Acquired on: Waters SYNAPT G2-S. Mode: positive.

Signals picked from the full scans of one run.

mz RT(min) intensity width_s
143.072 2.00 7.8e3 15
423.089 2.00 7.6e3 35
134.060 2.00 7.4e3 20
245.098 2.00 6.9e3 13
255.084 2.00 6.9e3 24
211.057 2.00 6.9e3 12
258.077 2.00 6.4e3 20
286.139 2.00 5.2e3 17
132.081 2.00 5.2e3 20
269.149 2.00 5.1e3 17
123.044 2.00 4.8e3 20
326.159 2.00 4.8e3 20
319.137 2.00 3.8e3 21
167.069 2.00 3.7e3 12
115.055 2.00 3.3e3 25
111.045 2.00 3.3e3 28
257.099 2.00 3.0e3 17
183.113 2.00 3.0e3 17
139.039 2.00 2.9e3 24
211.107 2.00 2.7e3 17
164.039 2.00 2.3e3 17
160.076 2.00 2.2e3 17
197.080 2.00 2.0e3 20
162.022 2.00 1.9e3 25
317.120 2.08 5.3e4 20
288.180 2.08 2.1e4 20
346.222 2.08 1.3e4 24
395.094 2.08 1.1e4 20
197.128 2.08 9.9e3 15
166.086 2.08 9.8e3 15
134.097 2.08 7.3e3 29
259.115 2.08 4.6e3 24
210.112 2.08 3.8e3 29
427.156 2.08 3.4e3 29
425.141 2.08 3.2e3 15
127.039 2.08 3.0e3 15
208.097 2.08 2.8e3 20
254.101 2.08 2.8e3 24
252.085 2.08 2.7e3 32
179.070 2.08 2.3e3 24
195.064 2.08 2.2e3 20
236.093 2.08 1.9e3 24
403.156 2.08 1.9e3 28
318.100 2.08 1.8e3 20
215.088 2.08 1.6e3 37
360.201 2.14 3.6e3 15
263.102 2.14 3.0e3 33
387.162 2.14 2.9e3 29
273.094 2.14 1.8e3 52
145.102 2.14 1.7e3 24
121.065 2.14 1.7e3 29
205.122 2.14 1.5e3 29
385.146 2.20 2.0e4 24
381.114 2.20 9.4e3 20
229.155 2.20 9.0e3 20
326.196 2.20 6.3e3 15
325.124 2.20 4.5e3 24
227.125 2.20 4.2e3 20
311.146 2.20 3.4e3 33
309.131 2.20 3.3e3 29
225.074 2.20 3.3e3 24
152.071 2.20 2.8e3 15
149.060 2.20 2.7e3 25
205.085 2.20 2.5e3 24
209.116 2.20 2.4e3 20
163.075 2.20 1.6e3 57
233.117 2.20 1.5e3 29
287.100 2.28 1.2e6 13
130.050 2.28 1.0e6 13
136.076 2.28 1.4e5 13
129.066 2.28 1.3e5 13
247.108 2.28 1.1e5 17
266.121 2.28 7.6e4 13
147.077 2.28 7.1e4 17
243.134 2.28 2.1e4 20
102.055 2.28 1.6e4 29
401.141 2.28 5.0e3 17
226.107 2.28 4.2e3 25
174.055 2.28 3.6e3 33
214.087 2.28 2.9e3 12
249.111 2.28 2.0e3 57
118.065 2.34 2.1e5 17
105.034 2.34 9.3e4 20
340.175 2.34 1.7e4 17
241.104 2.34 1.7e4 17
397.109 2.34 1.4e4 17
123.044 2.34 1.2e4 20
177.055 2.34 1.1e4 17
281.099 2.34 8.0e3 17
180.065 2.34 7.2e3 20
300.180 2.34 7.0e3 25
145.029 2.34 6.1e3 17
429.208 2.34 5.5e3 29
353.156 2.34 3.1e3 20
313.162 2.34 2.1e3 29
215.126 2.34 2.1e3 13
290.196 2.34 1.8e3 29
295.151 2.34 1.8e3 21
551.168 2.42 2.6e5 17
375.136 2.42 3.3e4 21
